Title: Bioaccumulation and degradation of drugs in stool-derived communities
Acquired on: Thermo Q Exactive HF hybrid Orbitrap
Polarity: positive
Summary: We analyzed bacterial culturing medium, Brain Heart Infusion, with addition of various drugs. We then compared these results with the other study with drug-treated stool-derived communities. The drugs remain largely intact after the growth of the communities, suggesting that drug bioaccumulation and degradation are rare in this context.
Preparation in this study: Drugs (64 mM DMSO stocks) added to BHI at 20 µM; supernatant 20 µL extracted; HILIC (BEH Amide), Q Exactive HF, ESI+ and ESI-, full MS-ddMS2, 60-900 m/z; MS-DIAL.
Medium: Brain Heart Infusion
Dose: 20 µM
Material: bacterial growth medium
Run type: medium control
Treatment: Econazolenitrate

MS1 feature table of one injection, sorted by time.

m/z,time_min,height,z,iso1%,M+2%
305.1133,0.87,4.8e5,-,-,-
285.0168,0.87,1.5e6,-,-,-
172.0968,0.87,1.3e6,-,-,-
266.0903,0.87,8.9e5,-,-,-
255.1704,0.87,5.7e5,-,-,-
228.1960,0.87,4.0e5,-,-,-
360.0187,0.87,3.4e5,-,-,-
254.1500,0.88,7.6e5,-,-,-
280.0376,0.88,6.7e5,-,-,-
179.0791,0.88,3.8e5,-,-,-
326.0433,0.89,1.1e6,-,-,-
239.1027,0.89,4.5e5,-,-,-
136.0618,0.89,4.2e6,1,7,-
116.1436,0.89,1.4e6,-,-,-
477.2436,0.89,1.3e6,1,20,-
398.0218,0.89,1.0e6,-,-,-
509.1811,0.89,1.0e6,1,29,-
284.1007,0.89,5.3e5,-,-,-
481.1384,0.89,5.1e5,-,-,-
323.0802,0.90,1.9e6,1,14,14
268.1657,0.90,1.2e6,1,18,-
177.1387,0.90,9.6e5,-,-,-
455.2617,0.90,9.0e5,-,-,-
233.1033,0.90,6.9e5,-,-,-
74.5247,0.90,6.1e5,-,-,-
337.1395,0.90,4.9e5,-,-,-
141.0659,0.90,3.5e5,-,-,-
99.0556,0.91,3.0e6,1,7,-
328.0592,0.91,1.1e6,-,-,-
245.0958,0.91,1.1e6,-,-,-
74.5233,0.91,9.6e5,-,-,-
209.1285,0.91,8.5e5,-,-,-
141.1023,0.91,8.0e5,-,-,-
274.1186,0.91,6.4e5,-,-,-
369.0858,0.91,5.6e5,-,-,-
223.1806,0.91,5.5e5,-,-,-
113.1076,0.91,5.2e5,-,-,-
270.1813,0.91,3.9e5,-,-,-
594.1429,0.91,3.3e5,-,-,-
114.0552,0.91,3.3e6,1,8,-
171.0765,0.91,4.0e5,-,-,-
170.0813,0.92,1.9e6,1,10,-
470.2615,0.92,1.4e6,1,25,-
257.1649,0.92,1.4e6,-,-,-
524.1804,0.92,1.0e6,1,20,-
330.0215,0.92,7.7e5,-,-,-
179.0452,0.92,4.0e5,-,-,-
332.0186,0.93,6.9e5,-,-,-
539.2402,0.93,6.8e5,1,29,-
491.2591,0.93,6.5e5,-,-,-
127.0504,0.93,5.3e5,-,-,-
469.2771,0.93,5.0e5,-,-,-
243.1486,0.94,3.2e6,-,-,-
183.0952,0.94,3.1e6,-,-,-
215.0698,0.94,8.9e5,-,-,-
154.1591,0.94,5.0e5,-,-,-
467.2867,0.94,3.5e5,-,-,-
338.0799,0.94,2.5e6,1,15,-
131.0817,0.94,1.9e6,-,-,-
193.0879,0.94,4.6e5,-,-,-
379.1064,0.95,7.2e5,-,-,-
218.1541,0.95,3.8e5,-,-,-
153.0634,0.95,3.7e5,-,-,-
64.0163,0.95,3.3e5,-,-,-
282.1198,0.96,1.9e6,-,-,-
238.1188,0.96,9.9e5,-,-,-
105.0702,0.96,7.9e5,-,-,-
538.1962,0.96,5.4e5,-,-,-
539.1799,0.96,5.1e5,-,-,-
266.0518,0.96,4.9e5,-,-,-
209.1181,0.96,4.0e5,-,-,-
323.1270,0.96,3.9e5,-,-,-
389.1008,0.96,3.8e5,-,-,-
331.9153,0.96,3.3e5,-,-,-
204.0868,0.96,3.8e6,1,10,-
116.0708,0.96,3.4e6,1,5,-
238.1339,0.96,1.5e6,-,-,-
210.1144,0.96,1.4e6,-,-,-
201.9910,0.96,1.1e6,-,-,-
249.1347,0.96,9.8e5,-,-,-
163.0866,0.96,7.8e5,-,-,-
196.1082,0.96,3.7e5,-,-,-
305.1610,0.96,3.5e5,-,-,-
204.1232,0.97,3.7e6,1,11,-
294.1184,0.97,3.4e6,1,11,-
209.1649,0.97,1.6e6,-,-,-
199.0871,0.97,6.9e5,-,-,-
144.0809,0.97,5.1e5,-,-,-
216.0768,0.97,4.0e5,-,-,-
261.1270,0.98,3.8e6,-,-,-
182.0813,0.98,2.5e6,-,-,-
283.1089,0.98,7.4e5,-,-,-
175.1231,0.98,5.0e5,-,-,-
326.0436,0.98,4.5e5,-,-,-
487.2589,0.98,4.5e5,-,-,-
383.1015,0.98,3.6e5,-,-,-
337.0959,0.98,3.4e5,-,-,-
226.0687,0.98,1.8e6,-,-,-
202.1074,0.98,7.8e5,-,-,-
192.0879,0.98,7.3e5,-,-,-
